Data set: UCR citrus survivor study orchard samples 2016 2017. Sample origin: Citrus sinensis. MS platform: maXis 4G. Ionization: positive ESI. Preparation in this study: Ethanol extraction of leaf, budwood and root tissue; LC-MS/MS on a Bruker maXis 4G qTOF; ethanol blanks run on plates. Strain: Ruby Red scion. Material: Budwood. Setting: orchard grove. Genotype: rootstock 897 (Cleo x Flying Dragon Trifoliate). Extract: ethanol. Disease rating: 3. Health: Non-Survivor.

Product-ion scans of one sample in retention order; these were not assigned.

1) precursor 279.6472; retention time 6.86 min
(105.042 151)
(150.015 140)
(153.004 118)
(156.035 495)
(170.862 177)
(173.050 118)
(181.023 118)
(184.074 134)
(185.034 151)
(195.164 140)
(199.933 124)
(203.943 134)
(213.923 124)
(230.934 145)
(240.100 371)
(241.105 151)
(251.087 118)
(254.942 253)
(257.974 129)
(259.127 145)
(278.100 161)
(278.138 1000)

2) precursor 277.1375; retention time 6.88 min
(95.084 24)
(109.091 42)
(115.019 19)
(121.099 24)
(128.023 32)
(131.000 39)
(132.025 19)
(147.031 43)
(149.012 105)
(156.005 18)
(156.034 261)
(167.022 25)
(170.998 34)
(177.008 50)
(191.021 30)
(216.933 25)
(234.948 68)
(252.972 31)
(253.111 43)
(257.966 25)
(258.964 25)
(277.138 1000)

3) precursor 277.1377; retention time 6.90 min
(131.003 111)
(134.999 64)
(149.017 62)
(156.034 196)
(185.929 70)
(191.023 62)
(195.918 60)
(211.985 177)
(218.942 76)
(224.980 62)
(226.907 74)
(228.975 122)
(229.995 159)
(234.954 76)
(235.950 97)
(236.947 101)
(254.950 68)
(257.970 136)
(262.076 80)
(273.921 72)
(275.280 83)
(277.137 1000)

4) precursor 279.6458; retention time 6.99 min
(83.084 325)
(84.961 286)
(104.108 1000)
(124.998 455)
(130.994 273)
(147.095 390)
(149.014 273)
(172.951 584)
(180.006 260)
(180.955 364)
(184.076 948)
(198.891 299)
(200.952 312)
(213.930 312)
(228.977 688)
(232.929 351)
(234.961 520)
(262.096 480)
(276.043 299)
(276.923 338)
(277.953 338)
(277.976 325)

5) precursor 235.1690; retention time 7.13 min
(95.043 121)
(99.990 167)
(179.109 121)
(183.909 116)
(186.940 56)
(208.923 131)
(217.107 101)
(229.991 106)
(235.171 1000)

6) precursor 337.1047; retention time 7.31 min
(154.927 35)
(184.052 42)
(234.973 59)
(248.940 37)
(250.950 42)
(255.136 52)
(264.889 46)
(269.916 50)
(276.896 48)
(281.075 37)
(283.902 74)
(283.990 50)
(286.958 78)
(292.955 42)
(299.903 79)
(304.923 50)
(306.827 94)
(308.904 107)
(314.882 39)
(317.163 53)
(327.035 48)
(337.104 1000)

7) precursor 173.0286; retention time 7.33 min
(84.959 92)
(99.004 132)
(104.008 81)
(131.949 61)
(132.000 237)
(147.044 81)
(149.934 64)
(150.013 1000)
(161.037 95)

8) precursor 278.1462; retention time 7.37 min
(84.959 90)
(130.991 110)
(143.994 80)
(149.010 100)
(156.035 194)
(165.044 120)
(193.948 201)
(195.012 80)
(212.768 77)
(212.922 130)
(212.982 90)
(213.921 94)
(217.038 87)
(221.034 137)
(237.990 87)
(240.102 227)
(250.112 90)
(252.973 120)
(259.248 97)
(269.896 114)
(271.013 124)
(278.147 1000)

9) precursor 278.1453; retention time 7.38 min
(81.067 46)
(97.065 63)
(102.973 80)
(130.983 53)
(131.003 130)
(134.003 53)
(143.031 53)
(149.130 82)
(154.057 74)
(156.035 139)
(186.924 57)
(202.956 51)
(203.940 57)
(213.923 93)
(220.935 48)
(221.929 57)
(222.123 46)
(222.932 55)
(229.999 46)
(231.932 78)
(240.078 46)
(278.146 1000)

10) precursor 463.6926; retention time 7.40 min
(84.044 150)
(127.016 91)
(130.052 265)
(177.034 93)
(183.042 190)
(252.104 77)
(259.106 109)
(274.254 79)
(290.902 79)
(335.192 77)
(335.257 1000)
(336.259 406)
(337.272 95)
(355.085 125)
(426.675 175)
(427.487 79)
(428.199 141)
(432.837 79)
(444.012 86)
(459.215 175)
(460.218 129)
(463.692 909)

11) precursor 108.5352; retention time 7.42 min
(87.003 213)
(97.514 213)
(98.511 1000)

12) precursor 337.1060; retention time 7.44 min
(81.069 92)
(109.099 177)
(135.113 48)
(165.095 85)
(203.910 70)
(232.878 99)
(243.208 74)
(270.830 70)
(278.205 51)
(284.246 40)
(288.337 85)
(288.894 140)
(291.906 96)
(293.089 66)
(294.917 184)
(300.881 107)
(308.904 184)
(309.908 125)
(310.912 81)
(335.257 151)
(337.106 1000)

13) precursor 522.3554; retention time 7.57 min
(104.108 123)
(184.071 272)
(192.946 103)
(264.913 96)
(270.918 96)
(306.895 159)
(336.019 96)
(352.836 96)
(365.358 106)
(384.855 96)
(408.868 130)
(415.297 120)
(420.841 110)
(459.175 113)
(479.851 93)
(492.319 133)
(498.495 123)
(507.494 136)
(508.026 176)
(516.495 100)
(518.997 136)
(522.359 1000)

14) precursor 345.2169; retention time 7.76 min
(105.036 33)
(120.966 265)
(159.063 36)
(168.944 30)
(203.177 32)
(233.091 200)
(251.102 54)
(253.869 30)
(259.095 27)
(260.927 54)
(266.952 48)
(277.177 48)
(287.132 47)
(299.013 42)
(304.685 62)
(312.816 59)
(318.905 33)
(321.844 30)
(331.204 44)
(339.926 32)
(340.887 30)
(345.219 1000)

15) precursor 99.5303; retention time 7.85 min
(78.997 394)
(88.024 879)
(90.945 485)
(96.011 1000)

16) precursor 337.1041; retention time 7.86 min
(98.983 130)
(99.986 47)
(201.051 27)
(225.037 39)
(235.034 49)
(242.887 51)
(243.051 71)
(269.925 64)
(288.930 78)
(291.105 71)
(294.993 71)
(308.902 110)
(310.912 49)
(313.912 83)
(323.856 61)
(323.961 44)
(325.078 37)
(327.930 44)
(329.877 51)
(330.928 42)
(335.307 56)
(337.104 1000)

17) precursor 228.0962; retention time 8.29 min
(81.069 364)
(110.005 318)
(115.036 146)
(119.007 225)
(131.083 152)
(137.118 205)
(146.020 391)
(155.023 225)
(155.083 166)
(160.032 1000)
(175.008 258)
(175.041 464)
(186.060 205)
(186.957 271)
(187.040 166)
(187.068 510)
(193.019 205)
(199.041 205)
(213.055 179)
(218.990 192)
(225.952 185)
(228.093 219)

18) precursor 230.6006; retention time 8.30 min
(81.069 178)
(128.020 88)
(137.016 197)
(155.084 168)
(159.047 107)
(160.031 199)
(169.109 70)
(173.063 70)
(173.099 61)
(174.998 59)
(175.036 92)
(176.037 109)
(179.008 59)
(187.042 68)
(187.070 160)
(201.052 70)
(213.010 57)
(213.051 172)
(214.059 123)
(220.002 80)
(229.038 127)
(229.083 1000)

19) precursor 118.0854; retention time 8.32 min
(78.983 89)
(118.084 1000)

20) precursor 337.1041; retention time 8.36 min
(97.101 104)
(133.101 89)
(156.892 93)
(190.950 81)
(230.921 112)
(235.962 89)
(242.926 100)
(260.925 100)
(267.909 100)
(268.969 143)
(269.934 70)
(275.898 116)
(276.964 81)
(298.906 116)
(306.969 124)
(308.899 77)
(312.910 108)
(315.008 124)
(318.089 131)
(332.864 77)
(335.232 96)
(337.104 1000)

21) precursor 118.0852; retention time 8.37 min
(97.029 82)
(118.084 1000)

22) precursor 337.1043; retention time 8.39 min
(83.034 77)
(208.966 57)
(233.131 85)
(240.893 89)
(257.885 85)
(261.227 97)
(271.154 65)
(278.012 178)
(281.207 61)
(290.866 85)
(291.899 109)
(292.077 109)
(309.901 81)
(317.906 65)
(319.291 97)
(332.917 65)
(334.260 57)
(335.288 85)
(337.102 1000)

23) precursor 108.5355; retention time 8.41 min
(87.004 721)
(96.003 674)
(105.013 512)
(107.014 1000)

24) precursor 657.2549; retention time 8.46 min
(440.139 48)
(441.189 71)
(442.187 46)
(467.168 52)
(468.175 44)
(469.180 53)
(471.174 40)
(481.154 65)
(481.185 45)
(482.152 40)
(495.175 38)
(496.175 68)
(499.184 38)
(569.243 184)
(570.235 74)
(571.233 39)
(597.154 37)
(597.234 756)
(598.236 199)
(599.245 100)
(654.293 47)
(657.256 1000)

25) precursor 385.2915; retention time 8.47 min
(255.854 119)
(268.893 106)
(269.924 131)
(297.936 127)
(300.296 97)
(305.849 110)
(306.898 93)
(307.001 106)
(316.870 127)
(323.096 305)
(332.856 161)
(332.892 97)
(335.854 89)
(339.024 93)
(360.967 110)
(361.062 114)
(365.403 93)
(366.121 89)
(375.120 165)
(383.699 93)
(383.742 93)
(385.295 1000)

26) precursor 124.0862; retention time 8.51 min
(84.959 174)
(124.087 1000)

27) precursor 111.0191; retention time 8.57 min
(79.005 215)
(82.996 188)
(87.005 1000)
(91.029 188)
(96.009 389)
(97.009 893)
(97.026 201)
(98.011 275)
(100.011 87)
(106.013 228)
(108.916 81)
(111.019 161)

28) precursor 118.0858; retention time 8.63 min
(94.945 83)
(118.085 1000)

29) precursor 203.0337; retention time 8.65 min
(83.024 138)
(84.961 60)
(131.049 141)
(132.055 66)
(133.102 63)
(135.002 66)
(147.043 63)
(159.045 66)
(179.026 88)
(185.045 91)
(196.954 78)
(203.036 1000)

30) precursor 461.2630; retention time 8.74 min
(123.117 78)
(148.996 156)
(293.915 63)
(300.315 81)
(315.271 60)
(316.962 81)
(326.919 81)
(337.239 71)
(341.232 60)
(356.875 71)
(358.369 71)
(361.925 93)
(379.820 81)
(389.888 68)
(396.068 58)
(411.057 111)
(414.831 76)
(420.841 71)
(421.834 86)
(451.205 63)
(455.772 68)
(461.268 1000)

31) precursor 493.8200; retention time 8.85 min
(176.089 15)
(215.124 20)
(219.785 13)
(222.796 17)
(229.085 15)
(266.179 14)
(270.167 16)
(276.167 13)
(290.690 19)
(291.205 13)
(310.196 25)
(310.694 18)
(317.203 24)
(350.870 17)
(357.737 14)
(385.918 15)
(423.286 26)
(430.792 19)
(458.820 19)
(470.827 14)
(479.822 24)
(493.820 1000)

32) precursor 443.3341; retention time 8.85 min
(81.069 76)
(123.110 76)
(200.088 87)
(239.144 65)
(283.850 96)
(320.207 87)
(335.137 73)
(337.018 82)
(338.196 73)
(350.869 99)
(355.004 149)
(364.121 70)
(376.874 90)
(380.091 68)
(384.863 90)
(397.212 76)
(407.336 73)
(410.398 73)
(419.788 70)
(423.491 73)
(435.172 76)
(443.333 1000)

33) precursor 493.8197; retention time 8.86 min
(241.140 9)
(263.161 12)
(281.179 9)
(297.697 13)
(301.684 11)
(310.196 38)
(315.699 9)
(337.200 9)
(360.218 13)
(366.744 11)
(371.734 10)
(374.814 14)
(394.750 10)
(409.808 10)
(423.281 12)
(424.278 10)
(443.297 10)
(475.348 12)
(479.832 21)
(480.325 14)
(486.825 10)
(493.821 1000)

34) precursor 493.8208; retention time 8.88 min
(194.160 18)
(260.097 23)
(260.150 21)
(279.168 20)
(297.872 20)
(317.709 20)
(330.716 21)
(337.208 22)
(350.736 22)
(366.737 38)
(367.247 27)
(368.216 21)
(368.879 27)
(379.242 19)
(380.677 22)
(394.771 43)
(414.769 19)
(423.282 31)
(425.264 33)
(465.473 19)
(480.319 32)
(493.823 1000)

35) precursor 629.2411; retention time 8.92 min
(93.069 103)
(310.912 111)
(392.777 132)
(398.256 140)
(439.199 111)
(477.790 115)
(478.240 115)
(496.162 107)
(519.218 103)
(525.215 111)
(552.727 103)
(553.223 1000)
(554.222 387)
(555.216 103)
(578.244 103)
(579.267 103)
(585.175 136)
(599.198 103)
(606.985 132)
(607.256 412)
(609.766 115)
(629.240 510)

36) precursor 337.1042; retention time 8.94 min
(117.044 66)
(135.119 70)
(183.040 74)
(183.137 107)
(195.001 107)
(223.216 74)
(245.050 82)
(250.934 90)
(267.954 78)
(270.927 98)
(281.083 82)
(281.289 111)
(294.899 74)
(299.916 86)
(307.157 115)
(307.225 160)
(308.905 70)
(309.901 70)
(311.913 74)
(317.171 78)
(317.666 131)
(337.107 1000)

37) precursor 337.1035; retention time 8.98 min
(116.995 114)
(126.088 114)
(133.103 102)
(166.864 146)
(168.013 94)
(209.095 142)
(226.031 98)
(227.044 126)
(245.035 94)
(251.088 45)
(265.215 130)
(266.922 94)
(279.090 77)
(288.017 114)
(303.191 57)
(317.180 171)
(325.921 77)
(335.193 85)
(337.102 1000)

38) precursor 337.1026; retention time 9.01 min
(154.060 60)
(182.907 99)
(229.078 48)
(258.881 105)
(263.113 51)
(268.992 54)
(274.889 69)
(277.889 99)
(280.161 90)
(288.040 81)
(290.890 63)
(300.914 102)
(303.149 39)
(312.944 60)
(321.902 69)
(325.690 75)
(330.925 75)
(332.882 51)
(335.211 54)
(337.103 1000)

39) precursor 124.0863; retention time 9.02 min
(84.959 101)
(100.020 70)
(113.964 46)
(124.088 1000)

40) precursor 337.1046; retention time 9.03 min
(145.070 93)
(161.995 213)
(162.942 90)
(166.921 71)
(193.058 75)
(251.112 71)
(252.978 108)
(253.924 123)
(256.824 123)
(257.063 52)
(264.948 52)
(272.941 56)
(292.809 60)
(293.223 63)
(305.204 86)
(312.880 60)
(317.934 82)
(326.909 78)
(328.854 104)
(332.892 90)
(335.121 82)
(337.106 1000)

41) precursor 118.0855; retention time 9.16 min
(107.017 107)
(118.086 1000)

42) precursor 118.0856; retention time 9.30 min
(75.057 37)
(118.086 1000)

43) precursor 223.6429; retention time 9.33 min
(95.085 209)
(109.101 85)
(130.999 222)
(137.009 77)
(140.962 248)
(149.011 367)
(155.991 85)
(157.971 73)
(160.947 111)
(167.022 491)
(172.017 120)
(176.979 77)
(185.026 77)
(194.053 115)
(194.121 363)
(201.976 111)
(203.127 162)
(208.018 137)
(209.990 128)
(212.088 111)
(212.134 1000)
(221.134 90)

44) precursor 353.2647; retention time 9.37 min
(131.085 86)
(187.932 57)
(210.096 55)
(232.150 73)
(286.006 63)
(286.935 60)
(307.748 76)
(310.071 81)
(310.340 55)
(312.891 57)
(320.875 57)
(323.178 57)
(325.767 63)
(328.102 68)
(330.104 55)
(331.274 55)
(334.220 73)
(336.030 76)
(337.785 57)
(350.753 57)
(351.201 86)
(353.269 1000)

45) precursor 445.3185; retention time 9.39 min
(81.074 66)
(183.170 50)
(187.093 142)
(241.217 1000)
(242.217 217)
(244.229 55)
(245.146 84)
(262.989 82)
(272.106 55)
(293.884 73)
(346.851 53)
(379.289 71)
(384.849 50)
(391.852 75)
(401.244 59)
(404.063 84)
(411.848 64)
(412.354 96)
(422.032 53)
(427.307 491)
(428.312 75)
(437.902 78)

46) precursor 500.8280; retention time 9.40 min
(185.088 20)
(193.798 24)
(246.150 30)
(262.169 21)
(288.694 34)
(289.184 21)
(293.686 42)
(295.093 27)
(296.183 28)
(301.158 22)
(317.209 28)
(317.699 37)
(344.217 30)
(351.224 21)
(373.752 46)
(380.229 33)
(387.254 22)
(425.239 33)
(430.285 59)
(444.298 35)
(478.832 28)
(500.828 1000)

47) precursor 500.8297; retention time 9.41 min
(86.097 19)
(165.155 12)
(297.695 21)
(302.691 22)
(307.212 14)
(317.204 34)
(345.737 20)
(350.229 17)
(373.747 48)
(374.252 17)
(374.746 13)
(378.737 18)
(430.287 21)
(430.785 13)
(435.279 15)
(444.300 14)
(452.257 13)
(486.834 23)
(487.338 21)
(492.324 28)
(493.331 12)
(500.829 1000)

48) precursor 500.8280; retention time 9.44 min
(210.002 23)
(216.132 20)
(228.121 19)
(229.115 23)
(296.183 28)
(297.700 36)
(320.221 23)
(322.876 21)
(325.055 20)
(338.207 18)
(338.894 21)
(340.168 22)
(344.214 19)
(373.745 39)
(431.286 22)
(435.783 21)
(446.046 18)
(456.209 22)
(479.295 20)
(492.326 18)
(495.060 23)
(500.828 1000)

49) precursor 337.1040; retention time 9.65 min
(80.975 124)
(183.109 81)
(225.999 66)
(231.014 89)
(251.993 62)
(268.905 54)
(277.225 143)
(292.967 100)
(294.905 104)
(295.022 85)
(308.908 89)
(311.191 127)
(326.899 89)
(335.184 70)
(335.224 85)
(337.103 1000)

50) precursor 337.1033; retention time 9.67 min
(83.010 117)
(85.094 99)
(151.035 131)
(151.088 150)
(152.888 85)
(191.971 155)
(202.842 89)
(203.017 80)
(220.148 80)
(230.932 75)
(241.103 131)
(286.923 150)
(286.989 99)
(302.894 131)
(308.373 164)
(308.803 103)
(308.907 178)
(311.030 127)
(313.121 108)
(327.880 127)
(335.154 113)
(337.106 1000)

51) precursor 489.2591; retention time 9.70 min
(191.977 78)
(192.961 72)
(291.980 78)
(308.910 101)
(330.388 90)
(333.100 90)
(337.100 93)
(337.144 125)
(355.795 75)
(371.838 96)
(375.218 101)
(381.342 75)
(404.372 81)
(425.812 93)
(429.791 96)
(430.351 96)
(435.850 96)
(442.911 96)
(464.779 110)
(476.173 93)
(483.248 84)
(489.259 1000)

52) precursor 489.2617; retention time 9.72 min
(184.056 53)
(185.019 43)
(203.030 116)
(218.959 51)
(220.921 39)
(326.904 43)
(328.234 45)
(332.369 51)
(352.901 49)
(355.992 53)
(362.810 55)
(367.850 57)
(386.105 43)
(389.803 45)
(418.880 43)
(425.807 49)
(431.474 43)
(436.819 47)
(466.861 51)
(468.321 47)
(477.811 65)
(489.256 1000)

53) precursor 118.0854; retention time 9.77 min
(116.971 130)
(117.958 244)
(118.085 1000)

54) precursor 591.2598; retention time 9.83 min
(117.056 24)
(272.141 24)
(400.178 27)
(415.192 30)
(430.222 49)
(444.235 38)
(445.234 28)
(459.256 47)
(461.243 24)
(472.249 26)
(474.237 59)
(475.234 53)
(487.247 157)
(488.232 36)
(488.269 25)
(489.265 27)
(503.248 26)
(530.221 26)
(531.245 76)
(532.243 166)
(541.794 32)
(591.259 1000)

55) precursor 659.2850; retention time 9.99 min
(171.063 51)
(184.112 68)
(366.172 57)
(371.357 53)
(484.307 106)
(496.221 59)
(504.663 72)
(521.815 55)
(546.810 62)
(560.749 51)
(578.706 53)
(592.759 91)
(602.815 70)
(609.270 51)
(625.821 53)
(639.305 53)
(655.415 76)
(655.766 59)
(656.395 66)
(657.291 76)
(657.373 62)
(659.286 1000)

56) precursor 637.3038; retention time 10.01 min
(147.116 255)
(169.011 91)
(239.039 114)
(243.228 129)
(336.958 95)
(337.020 437)
(363.855 110)
(393.084 297)
(414.860 87)
(440.814 99)
(449.816 103)
(463.097 103)
(525.190 129)
(528.815 114)
(575.262 194)
(581.246 852)
(582.241 274)
(587.985 91)
(601.659 99)
(635.294 304)
(635.374 114)
(637.306 1000)

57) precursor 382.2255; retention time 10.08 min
(125.986 84)
(135.925 89)
(201.059 124)
(239.133 98)
(289.102 120)
(295.183 98)
(297.294 84)
(297.884 93)
(313.138 116)
(313.197 129)
(314.190 156)
(317.199 147)
(322.245 98)
(326.873 191)
(327.732 120)
(331.213 1000)
(339.233 102)
(341.194 120)
(344.822 89)
(349.226 213)
(359.207 89)
(378.066 120)

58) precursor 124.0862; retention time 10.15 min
(84.960 20)
(112.962 20)
(116.972 55)
(124.085 1000)

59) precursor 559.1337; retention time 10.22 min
(197.061 51)
(222.926 63)
(224.055 65)
(225.061 58)
(226.054 58)
(250.178 63)
(327.065 48)
(327.387 63)
(340.224 48)
(341.236 73)
(359.250 61)
(373.025 53)
(373.099 138)
(395.167 58)
(460.198 56)
(492.978 63)
(501.789 65)
(503.445 61)
(510.066 53)
(528.008 51)
(536.034 90)
(559.132 1000)

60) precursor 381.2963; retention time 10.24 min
(133.975 47)
(158.000 66)
(195.122 64)
(232.810 66)
(240.073 47)
(240.160 45)
(241.105 57)
(270.996 57)
(279.939 45)
(300.817 45)
(313.094 54)
(313.146 153)
(314.883 47)
(335.819 52)
(339.222 59)
(342.247 52)
(346.113 64)
(349.279 90)
(354.895 59)
(378.791 179)
(379.790 59)
(381.294 1000)

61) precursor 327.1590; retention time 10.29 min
(125.090 84)
(154.058 130)
(205.056 88)
(213.046 96)
(217.052 201)
(220.906 117)
(227.070 142)
(233.895 92)
(239.073 268)
(241.222 193)
(253.908 113)
(259.097 146)
(271.084 113)
(277.952 100)
(283.013 88)
(284.295 243)
(285.092 92)
(294.840 100)
(296.161 113)
(297.117 105)
(314.675 96)
(327.161 1000)

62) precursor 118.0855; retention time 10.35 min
(100.114 56)
(118.086 1000)

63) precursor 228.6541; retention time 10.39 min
(84.090 149)
(89.937 170)
(134.999 266)
(139.111 266)
(145.069 277)
(150.015 170)
(167.071 234)
(170.065 330)
(173.061 234)
(175.039 660)
(185.060 319)
(186.979 213)
(187.041 1000)
(192.067 181)
(199.131 202)
(213.053 234)
(215.063 160)
(217.860 138)
(219.877 245)
